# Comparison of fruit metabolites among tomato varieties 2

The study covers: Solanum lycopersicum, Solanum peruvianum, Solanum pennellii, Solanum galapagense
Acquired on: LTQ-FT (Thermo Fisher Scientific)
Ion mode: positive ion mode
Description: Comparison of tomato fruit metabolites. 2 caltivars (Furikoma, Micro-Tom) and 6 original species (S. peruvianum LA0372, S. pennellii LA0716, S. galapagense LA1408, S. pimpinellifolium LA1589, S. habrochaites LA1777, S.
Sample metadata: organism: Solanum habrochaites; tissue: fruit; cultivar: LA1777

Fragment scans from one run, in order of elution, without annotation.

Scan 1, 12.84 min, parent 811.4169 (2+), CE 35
msms = [(666.2499,9),(679.9080,13),(680.5295,32),(722.8079,6),(723.4608,3),(728.4334,5),(736.9751,100),(738.0082,4),(788.3841,10),(789.2205,4),(793.8218,8),(1065.5332,4),(1066.5807,4),(1164.4708,4),(1165.5691,13),(1222.5497,7)]

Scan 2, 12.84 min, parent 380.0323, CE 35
msms = [(311.9580,100)]

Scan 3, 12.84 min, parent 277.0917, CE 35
msms = [(115.0471,100),(175.1989,7),(177.1597,17),(187.0856,25),(203.2449,3),(205.0283,7),(220.9970,5),(231.0080,25),(232.0679,10),(235.1594,33),(248.9416,22),(259.1048,44),(260.2448,3),(261.2682,6),(268.3019,17)]

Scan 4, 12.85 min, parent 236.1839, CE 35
msms = [(86.0870,100),(87.0869,55),(166.1200,4)]

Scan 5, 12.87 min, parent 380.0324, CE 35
msms = [(311.9293,100)]

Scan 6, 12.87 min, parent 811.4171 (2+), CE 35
msms = [(308.3561,3),(666.2645,13),(667.1152,4),(679.9092,22),(680.6133,53),(722.7963,14),(723.5231,7),(728.1479,8),(736.7698,100),(737.4783,36),(788.3376,16),(788.9462,9),(793.7026,9),(995.5115,5),(1065.4188,4),(1066.4490,10),(1164.4749,9),(1165.5073,24),(1166.5239,5),(1221.5397,4),(1222.5439,9),(1223.5669,3)]

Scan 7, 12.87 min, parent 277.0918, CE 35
msms = [(115.0181,100),(137.1730,9),(164.1082,3),(175.1467,6),(177.1980,12),(187.1407,63),(193.0346,5),(199.2451,3),(205.0155,13),(212.8782,4),(219.0208,4),(220.9304,4),(222.9268,3),(230.9984,61),(233.0948,14),(235.1424,79),(248.9222,80),(254.0345,5),(259.1036,83),(260.1887,6),(268.2183,8)]

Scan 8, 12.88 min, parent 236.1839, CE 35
msms = [(108.8880,4),(151.1677,5),(166.2019,100),(179.1614,15),(195.0919,3),(208.2332,11),(218.2167,33),(221.0326,13)]

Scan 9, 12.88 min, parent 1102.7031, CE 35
msms = [(339.2560,6),(485.3541,11),(486.1962,26),(487.3596,6),(504.3373,5),(514.2604,3),(599.4043,5),(607.4667,5),(608.2723,11),(633.4353,6),(647.2585,18),(648.2815,26),(665.2622,55),(666.2709,100),(746.3583,4),(834.3282,3),(860.2076,3),(874.3636,3),(876.3524,3),(892.3090,8),(893.4575,5),(971.4666,7),(989.4329,7),(1043.8037,6),(1044.4458,25),(1074.3890,4),(1084.6218,38)]

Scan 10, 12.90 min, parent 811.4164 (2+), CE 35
msms = [(666.2147,14),(666.8698,4),(680.2420,53),(681.0331,14),(722.8029,10),(723.6283,6),(728.1245,6),(736.7807,100),(737.5499,35),(788.5486,24),(793.5989,8),(1065.7266,5),(1066.6560,5),(1164.6422,8),(1165.5393,17),(1166.4988,7),(1221.4124,5),(1222.4647,9)]

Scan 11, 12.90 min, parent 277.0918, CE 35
msms = [(137.1042,6),(175.1703,7),(177.1439,17),(183.1684,4),(187.2264,53),(201.2511,4),(205.0629,4),(215.0865,6),(217.2259,6),(219.1824,6),(220.9508,8),(228.0625,10),(230.9828,49),(235.2393,78),(236.1779,6),(241.7829,10),(245.1248,5),(248.9959,71),(258.9809,100),(264.8160,8),(267.8604,11)]

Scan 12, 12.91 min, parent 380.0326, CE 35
msms = [(311.9136,100)]

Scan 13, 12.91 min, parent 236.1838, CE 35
msms = [(86.0977,100),(87.1219,56)]

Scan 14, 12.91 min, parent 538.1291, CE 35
msms = [(231.1438,7),(306.1071,14),(317.1151,7),(334.0530,100),(409.0801,69),(469.0154,5),(520.0972,12)]

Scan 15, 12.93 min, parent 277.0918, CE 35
msms = [(115.1435,100),(235.2516,5)]

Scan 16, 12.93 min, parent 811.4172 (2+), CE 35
msms = [(666.3784,18),(680.2565,51),(680.9581,20),(722.8336,12),(723.6970,5),(727.8077,4),(728.5546,7),(736.7783,100),(737.5270,34),(788.3711,14),(789.0816,7),(793.7033,14),(794.6000,4),(801.9652,4),(995.4604,3),(1065.6047,4),(1066.5042,9),(1164.6221,9),(1165.5692,15),(1166.5479,6),(1221.5474,3),(1222.4968,8),(1223.6263,3)]

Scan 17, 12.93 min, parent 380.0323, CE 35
msms = [(311.9366,100)]

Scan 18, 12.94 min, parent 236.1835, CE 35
msms = [(86.1006,100),(87.0897,60),(166.1097,5)]

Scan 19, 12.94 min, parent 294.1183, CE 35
msms = [(231.1051,5),(249.0799,100),(276.2235,4),(277.1105,5)]

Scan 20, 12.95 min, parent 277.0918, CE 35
msms = [(115.0771,100),(235.2430,3)]

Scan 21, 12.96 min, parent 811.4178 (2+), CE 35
msms = [(666.4771,12),(671.6059,3),(680.2440,58),(681.0443,10),(722.7458,12),(723.4525,8),(728.0670,5),(736.7684,100),(737.5794,31),(788.5117,22),(793.8106,12),(802.0673,5),(995.4409,4),(1065.4497,4),(1066.4468,8),(1164.5205,11),(1165.5021,16),(1166.4312,6),(1221.4470,3),(1222.6040,8)]

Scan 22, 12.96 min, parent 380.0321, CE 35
msms = [(311.9619,100)]

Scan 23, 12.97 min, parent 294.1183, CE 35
msms = [(172.9840,3),(249.1087,100)]

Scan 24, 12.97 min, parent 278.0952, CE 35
msms = [(87.0494,11),(88.0393,4),(115.1419,100),(116.1557,90),(137.1428,3),(140.1445,16),(166.1424,4),(178.1377,5),(191.0511,3),(204.2352,3),(209.2111,4),(222.2055,5),(232.1367,13),(233.0042,5),(235.1543,12),(236.1747,9),(242.1538,17),(249.8563,8),(255.7836,6),(257.3056,5),(258.0361,7),(260.2268,62),(261.0786,21),(266.9522,7),(268.9691,32),(269.7359,26),(271.7307,12)]

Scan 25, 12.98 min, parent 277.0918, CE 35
msms = [(87.0967,4),(115.0182,100),(235.2271,4)]

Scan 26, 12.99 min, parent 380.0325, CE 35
msms = [(311.9559,100)]

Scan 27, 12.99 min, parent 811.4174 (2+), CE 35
msms = [(666.2260,8),(680.2195,40),(680.9494,9),(722.7488,9),(723.4207,4),(728.1060,5),(736.9135,100),(737.9522,5),(788.2673,11),(788.9352,7),(793.6260,6),(802.0616,3),(995.4848,3),(1066.4194,6),(1164.5354,5),(1165.4976,13),(1166.5236,5),(1221.4958,3),(1222.5981,6)]

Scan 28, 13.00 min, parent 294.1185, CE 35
msms = [(249.1575,100),(285.1031,5)]

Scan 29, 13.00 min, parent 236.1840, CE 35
msms = [(86.0999,100),(87.1174,66)]

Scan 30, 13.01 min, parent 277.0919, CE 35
msms = [(115.1568,100),(137.0708,6),(176.1121,6),(187.1463,6),(204.8307,5),(221.0958,4),(231.1388,17),(232.1603,14),(233.1930,5),(235.2341,42),(241.1995,6),(249.0595,27),(259.2812,22),(267.8920,18),(268.7016,7)]
